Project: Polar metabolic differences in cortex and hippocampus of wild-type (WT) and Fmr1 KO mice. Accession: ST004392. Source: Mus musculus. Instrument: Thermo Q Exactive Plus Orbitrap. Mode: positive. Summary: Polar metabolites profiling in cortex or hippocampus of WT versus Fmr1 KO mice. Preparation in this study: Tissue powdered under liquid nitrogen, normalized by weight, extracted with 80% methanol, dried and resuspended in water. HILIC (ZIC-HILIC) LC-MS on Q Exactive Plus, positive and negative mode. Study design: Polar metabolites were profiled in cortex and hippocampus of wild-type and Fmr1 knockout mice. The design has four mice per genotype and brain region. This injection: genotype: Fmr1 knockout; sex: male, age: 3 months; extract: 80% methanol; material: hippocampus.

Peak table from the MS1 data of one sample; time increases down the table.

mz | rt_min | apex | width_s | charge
159.075 | 15.97 | 5.4e4 | 6 | -
172.146 | 15.97 | 4.8e4 | 28 | -
137.025 | 15.97 | 4.2e4 | 16 | -
154.123 | 15.97 | 4.0e4 | 31 | -
112.051 | 15.97 | 4.0e4 | 7 | -
156.050 | 16.00 | 3.6e4 | 37 | -
73.077 | 16.00 | 3.5e4 | 7 | -
107.086 | 16.00 | 3.4e4 | 18 | -
988.938 | 16.02 | 1.0e5 | 19 | -
164.128 | 16.02 | 4.2e4 | 28 | -
115.070 | 16.05 | 3.7e4 | 28 | -
138.091 | 16.07 | 4.3e4 | 16 | -
136.950 | 16.10 | 3.9e4 | 13 | -
933.552 | 16.12 | 1.2e5 | 15 | -
311.945 | 16.12 | 3.7e4 | 12 | -
272.185 | 16.12 | 3.7e4 | 34 | -
88.079 | 16.15 | 3.8e4 | 31 | -
203.052 | 16.17 | 4.5e4 | 18 | -
536.165 | 16.24 | 4.0e4 | 34 | -
389.345 | 16.27 | 4.2e4 | 10 | -
293.934 | 16.29 | 3.2e4 | 29 | -
74.099 | 16.34 | 4.3e4 | 12 | -
